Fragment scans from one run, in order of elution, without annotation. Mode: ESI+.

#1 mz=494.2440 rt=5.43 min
strong (>30%): 494.2680
weak (<5%): 494.3215

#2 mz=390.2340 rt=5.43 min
strong (>30%): 131.0857 149.0950 149.1024 191.1085 208.1353 226.1453 372.2516
medium (5-30%): 105.0687 107.0874 114.0866 119.0857 121.1061 132.0864 145.1101 163.1157 168.1115 173.0977 190.1301 191.1001 205.0839 209.1161 210.1579 226.1046 227.1461 227.1580 334.0469 349.1269 372.2681

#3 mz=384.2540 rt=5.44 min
strong (>30%): 114.0923
medium (5-30%): 115.0933 148.1279 155.1283 196.1727 209.1654 213.1925 213.2020 220.1075 220.1844 225.1095 227.1748 228.1611 322.2552 323.2386 367.1714 384.2521
weak (<5%): 138.1247 155.1364 162.0902 162.1230 209.1802 216.1213 240.1992 242.1004 303.1696 310.1389 366.3089

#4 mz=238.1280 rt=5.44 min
strong (>30%): 222.1278 223.1345
medium (5-30%): 208.1117 209.1193 224.1399
weak (<5%): 210.1258

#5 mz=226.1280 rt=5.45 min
strong (>30%): 196.1118 210.1262 211.1343
medium (5-30%): 144.0820 182.0998 197.1178 210.1367
weak (<5%): 79.0546 129.0721 144.1360 170.0932 183.0987 183.1083 184.1147 212.1484 213.1527

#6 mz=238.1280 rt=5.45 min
strong (>30%): 222.1278 223.1353
medium (5-30%): 208.1124 209.1202 224.1383
weak (<5%): 224.1473

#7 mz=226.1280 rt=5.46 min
strong (>30%): 196.1127 210.1273 211.1349
medium (5-30%): 144.0838 157.0868 168.0843 170.1022 182.0971 183.1045 184.1162 197.1159 209.1244 212.1427
weak (<5%): 91.0571 98.9626 145.0958 156.0890 195.1001 198.1353 212.1323 224.1417

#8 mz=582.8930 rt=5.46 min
strong (>30%): 114.0917 209.1628 210.1495 228.1616 323.2389 324.7546 325.2549 341.2457 358.2697 381.2958 388.2875 397.2899 397.7899 451.8201 453.8352 454.3322 510.3801 510.8778
medium (5-30%): 322.2518 340.2668 437.8506 444.8239 501.3686 510.3590 511.3867 565.4028 573.8999 574.4108

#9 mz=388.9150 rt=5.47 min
strong (>30%): 114.0921 149.0991 326.2785
medium (5-30%): 100.1119 100.1182 131.0858 145.1018 148.1224 155.1333 163.1088 182.1555 191.1083 196.1685 208.1271 208.1360 209.1646 210.1516 213.1932 224.1277 225.1233 225.1364 226.1425 226.1507 317.1909 322.2585 323.2340 326.2980 372.2455

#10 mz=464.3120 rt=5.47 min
strong (>30%): 114.0920 464.3065
medium (5-30%): 100.1121 112.1166 115.0941 155.1264 176.1253 182.1514 196.1702 210.1492 228.1569 228.1707 244.0815 267.7246 276.1699 276.7227 278.1760 282.1619 285.2495 297.9001 300.1461 317.1994 325.2558 333.2664 337.1550 389.8174 410.2122 439.3719

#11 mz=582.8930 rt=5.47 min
strong (>30%): 114.0919 210.1478 228.1613 268.2141 324.7550 324.7705 340.7500 341.2495 358.2718 381.2935 388.2933 397.2942 453.8365 454.3331 471.3618 501.3773 501.8741 510.3745 510.8781 517.3733 573.9084 574.4101
medium (5-30%): 325.2577 340.2617 437.8392 444.8470 460.8348 564.9138

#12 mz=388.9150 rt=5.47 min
strong (>30%): 114.0911 149.0955 226.1436
medium (5-30%): 105.0695 111.0452 114.1000 145.1018 148.1238 149.1042 151.0821 155.1289 155.1441 165.0893 182.1536 191.1049 196.1725 208.1270 208.1373 209.1161 210.1469 210.1583 213.1953 213.2079 224.1329 225.1271 228.1617 326.2863 372.2479

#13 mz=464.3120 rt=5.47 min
strong (>30%): 100.1114 114.0935 196.1712 210.1488 220.1903 276.7291 326.2761 447.3353
medium (5-30%): 110.0712 155.1355 182.1633 197.1813 209.1647 227.2161 228.1660 239.0896 268.2144 285.0713 322.2586 323.2324 333.7793 341.2513 439.3646 439.3833 446.3529 447.2370 447.2757 447.3128

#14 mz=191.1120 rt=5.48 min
strong (>30%): 91.0541 105.0701 117.0717 119.0854 123.0823 151.0558
medium (5-30%): 77.0392 79.0538 91.0603 103.0565 106.0731 107.0516 115.0537 117.0636 119.0788 121.1061 123.0766 130.0760 131.0843 131.0897 133.1019 135.0812 145.0623 147.0789 161.0957 165.0802 175.1160 189.0702

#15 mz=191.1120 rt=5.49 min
strong (>30%): 91.0557 105.0713 117.0692 119.0877 123.0822 131.0860
medium (5-30%): 91.0509 103.0555 107.0734 108.0622 110.0102 115.0547 119.0797 121.0703 122.0638 123.0757 128.0577 129.0708 132.0795 133.0988 145.0663 147.0777 147.0883 150.0484 151.0511 151.0583 161.0953 173.1002

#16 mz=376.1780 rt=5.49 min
strong (>30%): 212.1344 277.1921
medium (5-30%): 91.0503 95.0531 114.0921 125.0569 126.0937 131.0830 149.0309 173.0904 175.1208 181.0868 182.1585 189.1001 194.1155 194.1266 195.1154 206.0941 212.1210 226.1029 249.1020 258.1526 275.1719 276.1679 289.1127 356.2635 374.3522 376.1761

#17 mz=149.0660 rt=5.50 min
strong (>30%): 91.0548
medium (5-30%): 65.0401 77.0397 79.0560 92.0574 93.0359 103.0627 105.0718 115.0606 121.0644 133.0751
weak (<5%): 78.0425 79.0632 80.0552 89.0463 93.0690 94.0425 103.0556 115.0532 115.0686 116.0637 116.0732 117.0612 119.0910 119.0966 124.0344 133.0580 133.0644

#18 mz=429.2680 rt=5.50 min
strong (>30%): 210.1494 266.2127
medium (5-30%): 100.1116 100.1179 131.0939 137.0704 138.1262 166.1234 209.1662 211.1494 211.1607 228.1597 249.1819 266.1374 267.2183 284.2242 338.1954 393.2846 394.2841
weak (<5%): 114.0937 128.0741 196.1820 208.0948 245.1799 279.1692 295.2118 348.7739 389.1985

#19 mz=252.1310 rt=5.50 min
strong (>30%): 93.0757 135.0783 166.0465 191.0966 206.1154 206.1254 209.1207 222.1246 224.1300
medium (5-30%): 91.0597 110.0607 121.0650 121.1001 123.0778 137.1008 148.0775 150.0958 151.0766 166.0623 167.0078 181.0882 209.1020 210.1149 210.1284 223.1321 236.1493 236.1595 237.1489

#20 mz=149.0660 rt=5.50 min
strong (>30%): 77.0401 91.0550 115.0596 121.0667
medium (5-30%): 65.0365 77.0334 77.0475 80.0602 92.0567 92.0619 93.0712 93.0759 94.0417 94.0475 98.0148 102.0498 103.0551 105.0769 107.0474 108.0776 115.0505 116.0618 116.0683 117.0653 128.0569 128.0628 129.0704
weak (<5%): 79.0585

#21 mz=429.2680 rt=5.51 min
strong (>30%): 210.1507 266.2125
medium (5-30%): 86.0986 100.1145 121.1014 149.0936 161.1063 166.1259 182.1513 211.1500 211.1611 213.1644 227.1741 228.1642 246.1478 249.1594 249.1803 249.1920 258.1638 266.2290 284.2275 314.7081 385.0851 393.2755 407.6971 411.2853 412.2683 413.2472

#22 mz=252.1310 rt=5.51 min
strong (>30%): 105.0715 166.0481 191.0996 206.1196 210.1276 224.1336 236.1446
medium (5-30%): 91.0555 95.0839 107.0529 119.0846 119.0903 121.0716 146.0966 147.0927 148.0839 149.1009 167.0596 190.0850 191.0912 192.0978 194.0914 208.0934 209.1207 224.1464 225.1334 237.1464 237.1549

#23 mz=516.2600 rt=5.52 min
strong (>30%): 516.2819
weak (<5%): 516.3364

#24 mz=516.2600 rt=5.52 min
strong (>30%): 114.0917

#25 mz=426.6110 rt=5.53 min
strong (>30%): 114.0912
medium (5-30%): 113.1088 182.1571 196.1660 210.1483 212.1701 212.1889 213.1972 220.1784 220.1880 226.1892 226.2011 227.1761 228.1525 228.1634 230.2251 268.2190 268.7185 276.7260 285.2484 309.2635 322.2454 323.2318 326.2817 333.7714 341.2481 410.2651
weak (<5%): 164.1438

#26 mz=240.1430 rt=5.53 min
strong (>30%): 210.1276 224.1430 225.1495
medium (5-30%): 85.0292 127.0509 159.0296 184.1105 198.1241 209.1175 210.1397 211.1325 211.1452 225.1661 226.1597
weak (<5%): 77.0385 105.0673 105.0721 146.0943 176.0545 182.0959 184.1225 195.1111 197.1198 208.1236

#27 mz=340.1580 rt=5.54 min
strong (>30%): 240.1032 258.1129
medium (5-30%): 111.0893 121.0677 133.0661 161.0613 164.0745 222.0923 222.1038 258.1254 259.1179 259.1310 293.1749 295.1546 309.1608 322.1936
weak (<5%): 96.0481 114.0945 121.0986 122.0621 136.0812 145.0643 147.1170 178.1328 181.0870 225.0779 239.1765 251.1295

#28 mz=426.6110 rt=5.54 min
strong (>30%): 114.0914
medium (5-30%): 96.0816 100.1121 148.1265 155.1302 174.1542 196.1701 197.1755 210.1527 212.1720 213.1923 215.1312 215.1401 220.1833 223.1510 226.1898 227.1706 228.1621 268.2126 268.2286 276.7257 323.2501 324.7560 325.2559 326.2735 326.2853
weak (<5%): 311.2175 327.2826

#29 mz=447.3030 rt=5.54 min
strong (>30%): 114.0904 129.1017 166.1270 173.1393 174.1461 266.1762 283.1732 284.1881 430.3039
medium (5-30%): 84.0826 86.0962 134.0714 149.0971 155.1250 157.1410 236.0951 243.1744 284.1232 330.7380 337.2610 355.2664 375.3086 385.7256 402.1135 404.2154 407.1619 433.3446 447.2982

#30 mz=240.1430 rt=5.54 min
strong (>30%): 210.1296 224.1439 225.1507
medium (5-30%): 142.0820 146.1033 157.0981 159.0251 184.1096 184.1169 188.1158 196.1126 211.1309 211.1417 212.1395 226.1605
weak (<5%): 91.0551 100.0852 105.0699 147.1065 157.0804 167.0909 168.0832 181.0926 197.1239 200.0647 225.9181

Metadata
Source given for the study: cover crops
Preparation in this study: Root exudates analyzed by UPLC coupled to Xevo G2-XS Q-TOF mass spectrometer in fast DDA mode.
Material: root exudate
Dataset: CoverCrop RootExudates LCMS/MS DDA
Tags: cover crops
Accession: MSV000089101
